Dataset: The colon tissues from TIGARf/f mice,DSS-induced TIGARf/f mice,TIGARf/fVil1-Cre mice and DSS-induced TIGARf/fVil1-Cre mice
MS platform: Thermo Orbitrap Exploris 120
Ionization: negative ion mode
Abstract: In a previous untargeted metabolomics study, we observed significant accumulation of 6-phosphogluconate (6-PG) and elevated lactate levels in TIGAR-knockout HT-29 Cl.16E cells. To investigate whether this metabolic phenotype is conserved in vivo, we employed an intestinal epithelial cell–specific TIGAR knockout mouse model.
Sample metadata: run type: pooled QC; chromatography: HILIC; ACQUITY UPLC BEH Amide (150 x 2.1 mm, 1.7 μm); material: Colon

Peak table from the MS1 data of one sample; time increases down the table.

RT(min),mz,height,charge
1.99,637.156,4.8e4,1
2.00,421.279,2.2e4,-
2.01,449.267,2.4e4,-
2.02,786.507,1.1e5,1
2.03,517.285,2.0e4,-
2.06,693.391,1.2e5,1
2.06,459.886,4.2e4,-
2.07,471.273,3.1e4,1
2.07,544.864,2.1e4,-
2.07,669.347,2.0e4,1
2.08,819.518,3.1e4,1
2.08,676.376,3.0e4,1
2.08,390.273,2.2e4,-
2.09,475.860,2.3e4,-
2.09,936.576,6.4e4,1
2.10,561.313,4.4e4,1
2.11,785.172,1.2e5,1
2.11,427.975,5.3e4,1
2.12,603.352,2.9e4,1
2.13,519.321,3.8e4,-
2.13,942.621,2.3e4,-
2.14,994.578,4.9e4,-
2.14,940.606,4.3e4,1
2.14,938.589,3.1e4,-
2.14,737.418,7.6e4,1
2.14,427.322,3.8e4,1
2.14,412.023,2.9e4,-
2.14,418.016,2.0e4,-
2.14,413.020,5.1e4,1
2.14,915.544,4.5e4,-
2.15,423.251,4.5e4,1
2.15,995.582,2.8e4,-
2.15,523.975,2.8e4,-
2.15,720.402,2.6e4,1
2.15,793.503,2.0e4,1
2.15,618.825,2.2e4,-
2.16,517.874,5.0e4,-
2.16,533.848,2.7e4,-
2.16,441.971,2.3e4,-
2.16,432.896,7.4e4,-
2.17,490.884,5.2e4,-
2.17,472.970,4.0e4,-
2.17,548.872,3.7e4,-
2.17,506.858,2.1e4,-
2.18,405.906,2.7e4,-
2.18,602.852,2.5e4,-
2.18,770.505,2.3e4,-
2.18,575.862,3.7e4,-
2.18,660.839,2.3e4,-
2.18,448.871,2.1e4,-
2.19,450.963,2.4e4,1
2.19,591.836,2.1e4,-
2.19,964.581,7.6e4,1
2.19,605.339,5.7e4,1
2.19,769.502,4.6e4,-
2.19,445.969,2.6e4,-
2.19,396.960,2.5e4,-
2.20,466.953,3.3e4,-
2.20,902.602,2.7e4,1
2.20,969.615,2.0e4,-
2.20,426.998,2.0e4,-
2.21,390.966,4.7e4,-
2.21,391.964,4.5e4,-
2.21,966.594,4.1e4,1
2.21,394.939,3.4e4,-
2.21,473.967,3.2e4,-
2.22,900.588,4.5e4,1
2.22,467.951,2.3e4,-
2.22,390.943,2.3e4,-
2.22,968.611,3.7e4,-
2.22,548.958,2.1e4,-
2.23,940.584,4.7e4,1
2.23,942.595,4.7e4,1
2.23,393.942,3.2e4,-
2.25,437.304,3.9e4,1
2.25,772.522,2.5e4,-
2.26,914.589,1.5e5,-
2.26,435.288,7.0e4,1
2.26,763.511,4.3e4,-
2.26,412.022,3.6e4,-
2.27,413.020,5.6e4,1
2.27,771.517,5.3e4,-
2.27,471.274,3.2e4,1
2.27,917.561,3.2e4,1
2.27,942.619,2.4e4,-
2.27,517.305,2.2e4,-
2.27,781.443,7.7e4,1
2.27,915.597,6.7e4,-
2.27,502.325,3.3e4,-
2.27,764.428,2.6e4,-
2.28,649.365,1.3e5,1
2.28,916.553,3.0e4,-
2.28,851.554,3.0e4,-
2.28,998.610,2.9e4,1
2.28,418.016,2.3e4,-
2.28,632.350,2.1e4,-
2.28,625.321,2.0e4,-
2.28,390.273,2.0e4,-
2.28,920.582,1.9e4,-
2.28,916.606,1.5e5,1
2.28,762.507,8.0e4,-
2.28,773.532,3.9e4,1
2.28,940.609,3.3e4,1
2.28,996.591,2.9e4,-
2.28,944.636,2.0e4,-
2.29,878.627,2.4e4,-
2.31,745.502,1.2e5,1
2.31,834.578,2.0e4,-
2.32,893.563,1.5e5,-
2.32,874.588,7.7e4,-
2.32,537.320,3.6e4,-
2.32,831.568,3.4e4,1
2.32,743.485,2.4e4,1
2.33,447.134,7.0e4,-
2.33,807.565,6.6e4,-
2.34,891.548,1.5e5,-
2.34,971.582,8.4e4,-
2.34,973.603,6.4e4,-
2.34,930.581,4.0e4,-
2.34,491.290,3.8e4,-
2.34,919.575,3.2e4,-
2.34,919.628,3.0e4,1
2.34,829.521,2.6e4,1
2.34,510.934,1.9e4,-
2.35,932.599,5.8e4,-
2.36,407.256,9.4e4,-
2.36,876.613,8.0e4,-
2.36,405.264,6.6e4,1
2.36,678.107,5.4e4,1
2.36,934.617,4.6e4,1
2.36,833.581,4.4e4,-
2.36,409.175,3.9e4,-
2.36,788.519,3.9e4,-
2.36,407.295,2.8e4,-
2.37,436.195,1.1e5,1
2.37,675.133,9.5e4,1
2.37,425.305,6.1e4,-
2.37,929.572,4.8e4,-
2.37,515.224,4.6e4,-
2.37,468.352,4.0e4,-
2.37,854.624,3.2e4,-
2.37,467.158,2.9e4,-
2.37,676.376,2.8e4,-
2.37,468.156,2.7e4,-
2.37,449.194,2.4e4,-
2.38,455.316,2.2e5,1
2.38,972.593,1.5e5,-
2.38,970.578,1.5e5,-
2.38,693.391,1.3e5,1
2.38,931.583,5.0e4,-
2.38,453.333,2.7e4,-
2.38,669.347,2.4e4,-
2.38,405.089,1.9e4,-
2.39,895.576,1.1e5,1
2.39,892.553,9.7e4,-
2.39,907.585,8.2e4,-
2.39,877.615,5.6e4,-
2.39,825.471,5.2e4,1
2.39,978.538,2.8e4,-
2.39,808.454,2.6e4,-
2.39,976.524,2.4e4,-
2.39,1047.526,2.3e4,-
2.39,910.560,2.0e4,-
2.40,974.610,1.0e5,1
2.40,894.567,7.6e4,-
2.40,886.560,4.5e4,1
2.40,684.102,4.4e4,-
2.40,879.587,3.5e4,-
2.40,481.364,3.4e4,-
2.40,539.335,3.3e4,-
2.40,986.555,3.1e4,-
2.40,992.558,2.1e4,-
2.40,463.390,2.1e4,-
2.41,457.332,1.6e5,1
2.41,951.561,1.1e5,-
2.41,906.581,8.7e4,-
2.41,583.360,5.6e4,1
2.41,1031.546,5.6e4,1
2.41,808.569,3.6e4,-
2.41,488.976,2.0e4,-
2.42,962.553,1.1e5,-
2.42,952.520,9.3e4,1
2.42,1042.543,8.6e4,-
2.42,853.570,8.3e4,-
2.42,924.538,8.2e4,-
2.42,1023.573,4.9e4,-
2.42,469.297,3.9e4,-
2.42,526.386,2.3e4,-
2.43,826.596,2.3e5,-
2.43,409.274,2.1e5,1
2.43,894.619,2.0e5,1
2.43,435.359,1.8e5,1
2.43,949.549,1.7e5,1
2.43,865.535,1.1e5,-
2.43,855.588,1.0e5,-
2.43,875.594,1.0e5,-
2.43,953.582,6.4e4,-
2.43,790.541,5.0e4,-
2.43,897.589,4.3e4,-
2.43,835.599,4.2e4,-
